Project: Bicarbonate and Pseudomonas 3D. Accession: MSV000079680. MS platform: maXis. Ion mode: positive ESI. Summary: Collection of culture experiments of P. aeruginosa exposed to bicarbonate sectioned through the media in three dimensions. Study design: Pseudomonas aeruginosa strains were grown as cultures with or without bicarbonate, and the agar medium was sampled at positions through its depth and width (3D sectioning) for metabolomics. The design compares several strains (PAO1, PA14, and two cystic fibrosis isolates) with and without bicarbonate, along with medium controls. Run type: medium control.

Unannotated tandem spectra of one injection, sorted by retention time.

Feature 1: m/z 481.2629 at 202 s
#mz,Relative
83.0622,118
110.0769,108
114.0604,123
145.0695,101
194.0967,101
224.0955,118
226.1177,94
235.1528,106
246.1331,99
285.2348,143
286.0411,115
304.9594,115
332.8912,110
336.7286,106
382.7947,106
442.2436,111
462.7080,103
481.2634,1000

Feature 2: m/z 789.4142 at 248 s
#mz,Relative
141.1010,196
169.0937,202
286.1484,170
316.1614,171
324.1649,130
360.1523,227
417.1868,202
425.2211,126
431.1941,211
432.2041,185
530.2608,133
573.3098,288
601.2978,465
645.5477,149
714.3918,232
715.3892,126
730.1113,131
789.4135,1000

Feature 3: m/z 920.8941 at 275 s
#mz,Relative
213.0864,505
237.1501,731
267.1948,559
271.1050,570
322.2450,570
329.1452,1000
336.9358,764
494.2271,538
542.8152,538
572.7844,581
608.3691,613
654.5218,527
669.0395,581
806.8031,591
809.7984,602
828.8367,559
906.1065,527
906.3160,570

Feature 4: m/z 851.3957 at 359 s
#mz,Relative
107.0838,123
119.0878,142
249.1696,112
279.1940,116
427.0432,129
434.1918,112
437.1949,1000
438.2030,374
456.0066,118
483.8847,150
532.2260,110
547.1324,112
584.3907,129
599.2025,123
633.3481,131
727.1871,112
749.2497,114
788.9107,129

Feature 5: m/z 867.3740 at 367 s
#mz,Relative
123.0854,97
197.1302,79
226.0432,97
261.0897,84
312.2582,80
437.1969,169
447.2076,97
448.8359,87
453.1673,1000
453.2477,119
454.1714,318
454.2131,97
454.2893,117
455.1734,124
600.2788,100
618.6124,92
680.8216,82
721.5006,107

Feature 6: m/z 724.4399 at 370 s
#mz,Relative
293.1963,101
307.1890,80
313.3199,86
331.1346,83
376.6555,71
381.1556,73
401.9303,105
437.1932,1000
438.1990,521
439.2034,155
453.1659,186
469.9028,85
491.1225,72
584.8812,79
612.2753,76
683.4121,98
701.4003,73
722.4031,72

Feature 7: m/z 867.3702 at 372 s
#mz,Relative
86.0969,30
191.0320,33
294.2008,32
354.2556,34
397.1496,30
425.3520,30
437.1929,102
438.1953,32
452.5488,34
453.1663,1000
454.1692,299
454.2557,43
455.1662,145
456.1780,31
477.1562,33
551.7214,31
603.5285,38
606.5574,46

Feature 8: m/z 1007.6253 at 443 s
#mz,Relative
104.1077,96
184.0714,74
185.0787,110
341.3061,174
412.2214,76
422.2791,67
442.8043,67
464.3137,116
464.3560,91
467.5485,86
482.3222,453
483.3372,118
507.3692,69
524.3722,1000
525.3767,471
526.2867,172
527.2901,96
547.4255,80

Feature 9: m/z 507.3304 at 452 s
#mz,Relative
98.0901,77
111.0406,63
127.0379,79
136.9271,67
140.0694,137
150.8388,75
171.0631,78
184.0797,76
215.1363,66
280.0519,69
293.2509,70
320.3186,63
336.3324,67
343.3013,75
344.0568,73
367.3217,127
487.0739,67
507.3306,1000

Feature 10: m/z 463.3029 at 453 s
#mz,Relative
109.1010,151
133.0401,128
142.9348,158
147.0493,141
156.0739,141
184.0704,141
193.1068,141
199.0944,128
232.2146,167
260.8649,136
294.3138,193
300.1915,134
337.2545,132
366.1285,141
432.9545,139
444.1190,156
460.4579,139
463.3038,1000

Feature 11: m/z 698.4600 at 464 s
#mz,Relative
159.0228,190
184.0711,1000
185.0757,97
218.0042,99
256.3060,111
279.2268,99
292.1584,108
293.1718,104
296.1508,99
299.2661,101
309.2299,104
346.2422,123
391.2019,113
392.2288,106
403.1778,99
422.1926,111
480.4052,108
664.4542,137

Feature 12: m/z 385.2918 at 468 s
#mz,Relative
93.0669,128
97.0688,213
97.1040,149
109.1001,172
112.0755,136
121.0995,198
123.1271,140
132.8611,125
146.0960,143
146.8394,162
175.0314,162
175.0708,121
212.1273,143
252.1257,125
322.2777,132
329.2235,130
340.2943,138
385.2911,1000

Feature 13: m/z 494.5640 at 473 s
#mz,Relative
112.0481,94
168.8228,89
185.0730,83
196.9623,92
199.0714,111
235.1311,91
238.1401,136
241.0725,105
244.1067,98
263.2230,105
265.1033,112
286.3030,100
333.2935,95
352.2117,80
355.3150,80
434.2905,83
445.3461,98
494.5625,1000

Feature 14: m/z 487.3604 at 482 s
#mz,Relative
157.0190,115
174.0626,133
184.0715,153
192.1357,159
203.0349,122
207.0713,113
228.2062,113
236.1295,135
253.1910,130
276.1534,135
280.2947,124
295.7103,119
333.2508,117
334.9986,124
335.3116,124
427.3229,126
485.3810,126
487.3625,1000

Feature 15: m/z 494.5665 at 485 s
#mz,Relative
112.1095,77
151.1149,77
184.0709,78
184.0933,102
215.0331,85
241.1506,77
243.0838,79
281.2977,94
303.2477,95
307.2730,91
337.0140,78
337.1965,87
339.2840,82
342.2784,79
349.2534,98
419.2258,79
490.5550,84
494.5648,1000

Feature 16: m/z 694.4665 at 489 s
#mz,Relative
84.0799,101
91.0487,96
100.1184,107
184.0726,1000
185.0747,95
307.1157,127
326.3088,106
336.1272,96
348.2207,111
388.2566,98
392.2884,112
403.1625,101
419.2332,95
423.3091,95
433.1321,143
691.3672,127
692.3661,122
694.4604,247

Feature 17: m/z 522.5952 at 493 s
#mz,Relative
119.0890,155
133.0951,116
148.1094,111
184.1226,103
187.0500,122
194.1245,146
211.1183,133
222.0749,103
264.2662,122
265.2786,199
270.3175,129
284.1784,102
407.1557,102
408.8542,102
411.3661,116
411.3943,111
520.6005,124
522.5964,1000

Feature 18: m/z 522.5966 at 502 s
#mz,Relative
93.0858,154
124.0908,108
125.0718,145
135.1278,127
154.9458,114
181.0016,110
184.0711,185
244.1195,116
252.0943,121
283.1672,127
305.2373,114
321.2275,125
360.3506,128
369.0399,114
385.3114,130
425.4015,130
478.3341,149
522.5940,1000

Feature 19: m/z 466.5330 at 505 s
#mz,Relative
109.1008,62
118.0866,79
130.0872,76
132.9986,70
136.0605,73
140.0682,194
186.9465,96
199.1024,82
213.0809,63
228.1848,68
291.2215,76
328.1460,79
363.2011,72
368.3411,74
371.2578,63
379.3254,63
385.3384,76
466.5342,1000

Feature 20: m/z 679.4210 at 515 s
#mz,Relative
77.0219,109
119.0848,83
126.0049,104
184.0737,521
205.0881,94
264.2658,245
267.1252,83
321.2422,233
322.2339,92
324.1891,94
361.0307,84
363.2513,133
383.2779,87
396.2440,93
461.2733,100
535.4739,147
660.4678,84
679.4169,1000

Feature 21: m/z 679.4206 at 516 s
#mz,Relative
99.1165,69
182.9432,64
183.2176,65
184.0731,390
206.0656,68
263.1559,63
319.2166,68
321.2399,149
335.2752,70
347.2498,69
348.2655,74
377.2629,87
379.2371,70
410.1740,65
489.2741,65
491.2416,60
518.4972,62
679.4180,1000

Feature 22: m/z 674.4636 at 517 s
#mz,Relative
184.0718,311
219.1722,252
267.1223,779
268.1264,171
319.2598,171
321.2016,167
323.1859,1000
324.1864,331
350.2643,158
375.2925,336
415.1745,468
433.1837,442
434.1921,156
471.2375,230
489.2463,216
527.3024,342
528.3015,302
583.3762,158

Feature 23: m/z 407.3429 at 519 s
#mz,Relative
86.0976,67
121.1043,62
135.1212,45
161.1310,51
179.1401,86
181.1051,56
182.0856,84
184.0716,268
194.0474,52
195.1195,46
210.1243,58
225.2224,50
236.1238,49
264.2695,128
279.2112,55
303.2235,46
319.2632,46
407.3426,1000

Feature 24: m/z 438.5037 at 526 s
#mz,Relative
76.0461,180
86.0969,142
91.0543,140
104.0670,142
165.1318,119
184.0766,200
189.1682,134
265.2169,148
277.0786,119
280.3016,119
311.2784,156
325.2680,125
326.3064,178
340.3201,148
375.3290,148
383.2031,142
383.3004,140
438.5032,1000

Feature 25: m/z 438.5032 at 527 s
#mz,Relative
97.1041,96
98.9838,86
124.9981,82
131.0891,83
155.0101,109
161.1330,97
184.0730,93
184.1009,89
238.1496,89
265.1554,116
265.2687,83
326.3061,202
327.3004,112
335.2238,97
340.3202,120
387.3235,79
436.2798,81
438.5023,1000

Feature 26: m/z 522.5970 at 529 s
#mz,Relative
85.1001,37
114.0626,41
125.0737,41
137.1177,39
162.0757,44
163.1480,45
193.0873,41
211.0952,49
221.1889,39
252.1102,45
254.2737,38
270.3159,55
334.1838,36
381.3301,36
384.3639,37
443.3524,38
478.2864,42
522.5984,1000

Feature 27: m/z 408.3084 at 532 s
#mz,Relative
121.0997,429
147.0781,436
148.8263,468
149.1356,417
161.1407,397
170.1014,494
179.1849,519
184.0740,1000
184.1037,397
193.0044,397
208.0391,397
250.1758,679
264.2682,769
266.1729,686
290.6928,474
347.3162,404
361.2892,481
406.2657,429

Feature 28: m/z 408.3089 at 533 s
#mz,Relative
85.0268,406
131.0891,439
136.0746,381
147.9546,374
149.0243,368
150.0949,426
153.0931,452
163.1125,368
164.0990,381
165.1192,374
173.1301,413
178.1673,368
179.1477,452
184.0724,1000
222.1130,406
251.1799,600
305.3034,374
386.0494,387

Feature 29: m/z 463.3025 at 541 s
#mz,Relative
111.1158,418
119.0823,507
124.0894,397
134.0713,479
140.0716,801
152.1082,438
163.0741,411
167.1610,473
180.1492,390
188.1170,479
195.1337,452
199.0531,438
242.2491,726
270.3138,644
313.2207,438
353.2086,473
449.3342,431
463.3049,1000

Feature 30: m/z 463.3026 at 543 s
#mz,Relative
60.0709,384
89.1092,408
102.0941,476
181.1300,396
233.0907,390
242.2454,652
242.2812,646
251.1547,378
259.1851,384
277.2411,415
344.2740,390
351.1768,628
417.3305,494
418.3260,372
461.3202,482
461.3589,427
461.4136,402
463.3086,1000

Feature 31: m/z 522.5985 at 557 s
#mz,Relative
132.1018,15
132.1521,17
166.1402,16
210.1118,15
225.1119,17
268.0317,14
270.3162,17
271.3222,33
282.3130,24
339.2839,16
347.2925,16
381.3271,17
465.5354,14
505.2229,14
506.5240,14
519.5541,17
520.3876,21
522.5976,1000

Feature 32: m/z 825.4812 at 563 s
#mz,Relative
86.0971,115
131.0848,86
146.9796,90
184.0750,1000
185.0717,144
201.1305,96
285.0004,136
305.9824,502
306.9816,192
389.3417,93
419.0954,89
494.5725,135
523.4341,89
628.6154,108
666.4998,104
726.5687,92
822.4601,94
825.4832,364

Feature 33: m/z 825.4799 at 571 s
#mz,Relative
63.8955,172
93.0686,132
117.0694,159
144.0683,142
162.1619,163
184.0723,1000
214.9133,144
229.1428,127
255.2289,136
305.9780,633
306.9841,149
338.3396,161
361.3100,146
385.2376,146
417.3185,138
768.4210,127
769.4760,187
825.4815,350

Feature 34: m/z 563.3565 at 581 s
#mz,Relative
124.0842,252
140.1182,166
149.0247,301
179.0746,327
197.0797,385
239.0912,213
258.2835,151
282.3076,153
295.1123,166
310.3151,178
391.2163,178
425.3976,331
426.4012,168
451.2291,237
503.3319,153
560.3950,325
561.3981,178
563.3568,1000

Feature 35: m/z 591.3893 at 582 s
#mz,Relative
86.0971,186
95.0855,143
125.0606,150
184.0722,338
189.1277,145
275.1272,139
282.3128,141
293.2136,150
341.8518,134
349.2830,145
378.2818,136
408.1156,134
411.3991,132
461.2433,219
462.2516,143
479.2635,327
589.4084,143
591.3860,1000

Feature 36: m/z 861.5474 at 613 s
#mz,Relative
149.0647,143
343.1984,151
415.1746,572
416.1808,309
471.2420,731
472.2449,438
527.3000,1000
527.3632,143
581.2404,467
582.2470,147
583.3522,178
637.3089,162
638.2984,150
675.3453,150
676.3558,170
693.3638,269
731.4078,224
861.5574,160

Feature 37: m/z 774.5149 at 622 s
#mz,Relative
111.0782,84
124.0887,92
132.1108,93
184.0740,1000
186.0862,107
259.0956,83
277.1180,80
279.1277,81
296.0283,83
347.1720,79
363.2927,94
437.3209,83
487.4466,93
571.3410,94
637.5445,80
772.4980,126
772.5562,115
774.5142,378

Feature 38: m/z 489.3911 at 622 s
#mz,Relative
79.0518,380
101.0735,409
107.0839,482
133.0654,423
133.0975,482
149.1370,416
165.0963,387
177.1090,431
185.1167,518
270.3210,387
321.2549,394
387.3513,416
463.2860,431
486.4026,409
486.5054,693
487.4051,1000
487.4972,767
489.3975,905

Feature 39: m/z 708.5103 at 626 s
#mz,Relative
124.0854,173
184.0730,402
185.0769,125
223.8690,80
244.1408,75
495.2635,693
496.2643,227
551.3312,432
552.3304,294
607.3872,1000
608.3991,449
609.3923,96
663.4557,689
663.5511,112
663.5926,74
664.4557,427
665.4509,171
708.5204,115

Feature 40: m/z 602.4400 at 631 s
#mz,Relative
83.0569,127
104.0165,116
161.0627,243
163.0822,127
179.0713,120
197.0819,167
207.0644,292
225.0772,1000
270.0891,112
281.1399,371
321.1285,264
326.1728,152
337.2001,118
490.3110,234
491.3140,208
545.3877,121
600.4255,255
602.4387,668

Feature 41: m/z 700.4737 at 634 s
#mz,Relative
118.0822,114
184.0732,563
185.0767,75
227.1978,76
228.1366,79
258.2765,72
267.0879,102
273.1877,70
292.1516,74
320.1505,172
321.1512,96
339.2898,68
431.3460,74
528.3289,82
588.3486,126
589.3591,112
640.4519,83
700.4713,1000

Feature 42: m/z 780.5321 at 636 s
#mz,Relative
116.0759,155
125.0049,110
135.1187,109
161.1307,112
184.0745,1000
185.0788,159
233.1667,128
345.2006,114
346.1671,171
387.2880,114
495.3166,202
551.3262,340
552.3315,148
607.3915,715
608.3923,245
609.3996,148
663.4539,503
664.4567,279

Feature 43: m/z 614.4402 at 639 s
#mz,Relative
83.0694,108
111.1158,110
144.0680,90
207.0337,99
222.0942,104
246.1423,94
257.1438,91
288.2000,107
309.2405,90
390.1862,118
502.3132,410
502.3760,96
503.3207,141
534.9161,93
569.4315,96
571.5966,91
601.7787,111
614.4368,1000

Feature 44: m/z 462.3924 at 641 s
#mz,Relative
95.0913,529
98.0567,388
120.0826,395
124.0866,414
139.1014,420
150.0248,414
159.1211,427
163.1534,388
165.1680,369
183.1804,369
203.1797,395
205.1395,427
224.1646,439
228.2305,452
232.1967,401
242.2725,465
420.3431,669
462.3955,1000

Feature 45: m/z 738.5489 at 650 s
#mz,Relative
116.0734,135
117.0714,137
153.1251,167
164.0038,313
184.0729,495
299.0695,114
313.2775,116
409.1879,137
535.6664,135
557.5646,137
577.5316,139
601.5135,363
678.3079,116
697.5126,142
698.5074,112
718.7316,119
733.3056,121
738.5482,1000

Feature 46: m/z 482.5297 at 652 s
#mz,Relative
211.2049,23
226.2527,91
227.2509,32
242.2856,30
254.2844,109
255.2866,46
256.2983,24
258.2803,100
259.2849,32
268.3036,24
270.3123,21
282.3139,42
282.3443,25
287.3167,25
464.5165,132
465.5209,63
480.5502,401
482.5287,1000

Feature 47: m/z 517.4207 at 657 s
#mz,Relative
109.0760,427
165.1166,406
177.1074,448
221.2627,413
260.1748,497
270.3177,413
334.1765,448
358.3534,413
427.3882,406
433.3844,406
473.4038,441
502.5002,420
514.5308,657
515.3522,623
515.4517,1000
515.4855,524
515.5320,399
517.4188,930

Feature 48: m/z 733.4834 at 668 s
#mz,Relative
85.1020,77
125.0094,79
156.0838,81
161.1131,79
184.0746,1000
185.0740,114
186.0815,82
195.1036,88
261.0795,101
280.1017,80
421.2914,72
563.3392,90
591.5422,148
656.7229,72
677.5526,74
731.5164,74
731.5684,72
733.4823,701

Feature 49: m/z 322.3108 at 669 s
#mz,Relative
97.0534,109
107.9476,62
110.0580,191
113.0946,52
156.0414,51
162.0506,56
177.0654,58
180.1364,63
194.1580,52
195.1479,58
199.0524,61
222.2074,69
224.1079,51
234.0632,52
279.1545,51
320.1715,58
320.2369,63
322.3094,1000

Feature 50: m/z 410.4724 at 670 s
#mz,Relative
95.0829,84
97.1002,125
98.1077,76
101.0726,163
105.0672,100
110.0707,87
116.0284,76
116.0541,96
123.1162,84
130.0647,77
187.2213,94
235.1651,81
277.2079,83
296.1102,77
313.1931,81
317.2057,86
347.2903,86
410.4717,1000

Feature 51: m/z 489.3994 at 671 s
#mz,Relative
67.9806,725
101.0694,615
121.0669,593
124.0935,758
133.1042,648
160.0801,637
166.0927,681
195.0674,615
225.1324,626
261.2534,780
338.3466,703
430.4018,604
440.3897,737
451.3914,615
464.7973,758
486.5031,912
487.4077,1000
487.4999,901

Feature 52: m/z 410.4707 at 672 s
#mz,Relative
107.0838,119
115.0754,134
119.0846,178
121.0997,119
123.0434,121
131.1643,157
133.0974,149
142.1220,123
149.0204,123
165.1141,121
187.2213,117
208.1022,151
214.1242,230
214.2551,176
231.1222,132
381.3922,151
408.3650,188
410.4733,1000

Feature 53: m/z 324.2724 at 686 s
#mz,Relative
112.0202,176
113.0270,80
119.0914,100
126.0363,103
147.0616,88
150.0977,89
154.0619,85
164.1223,115
181.2348,79
218.0696,98
228.2096,77
239.1422,88
268.2109,77
279.0884,86
300.3539,79
322.1714,82
322.2431,77
324.2735,1000

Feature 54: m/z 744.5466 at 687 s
#mz,Relative
109.1009,269
128.0750,177
184.0726,459
189.0875,179
251.0902,579
265.2591,174
267.0817,190
269.1044,405
295.0984,242
308.1530,228
316.1549,174
603.5325,1000
604.5345,582
605.5480,457
606.5474,378
688.5084,255
742.5214,193
744.5377,492

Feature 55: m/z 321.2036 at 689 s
#mz,Relative
104.0629,886
114.1410,631
117.0584,570
132.0672,553
133.0881,562
135.0537,553
166.0988,614
171.1113,965
174.1252,553
175.1156,649
177.1231,605
194.0883,597
220.0784,570
237.1168,728
237.1535,658
238.1188,597
319.1680,719
319.3012,1000

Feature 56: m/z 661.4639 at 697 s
#mz,Relative
149.0955,55
165.0960,65
197.0852,52
205.1061,112
213.1129,57
225.0768,99
248.2113,53
269.1191,51
377.1952,51
437.2124,71
489.3038,91
522.4612,52
549.3433,108
601.4448,61
603.4428,62
658.4914,78
659.5132,77
661.4626,1000

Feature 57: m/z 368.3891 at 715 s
#mz,Relative
95.0816,154
100.0748,117
102.0895,138
107.0882,107
116.1071,107
133.1091,154
142.1636,140
151.1443,111
159.1195,111
170.1174,111
173.1383,154
177.0920,111
204.1244,109
227.1837,117
273.0967,123
294.1472,103
310.1546,105
368.3872,1000

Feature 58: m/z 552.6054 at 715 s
#mz,Relative
86.0953,127
98.1099,183
102.0754,131
166.1044,135
205.1054,137
239.1422,129
251.1742,133
254.1918,143
267.2735,151
268.2979,247
270.3097,135
282.3138,305
315.2622,149
431.3807,127
494.5567,149
509.5533,137
534.5542,203
550.6282,1000

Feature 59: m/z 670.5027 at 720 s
#mz,Relative
111.1162,77
118.0913,95
149.0207,94
181.0501,92
239.1034,88
257.2467,80
267.1376,83
334.1264,88
399.2970,91
414.1901,86
446.2486,92
493.1518,88
519.5363,100
558.3809,189
560.3837,138
666.5902,79
668.4165,103
670.5015,1000

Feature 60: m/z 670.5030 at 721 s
#mz,Relative
86.0952,68
113.0564,74
118.0862,68
136.0932,91
137.1062,96
276.1369,93
277.1082,76
277.1305,125
278.1324,111
335.1223,69
436.8514,66
446.2604,186
558.3741,184
558.4807,89
559.3710,93
667.4061,112
668.4026,76
670.5012,1000
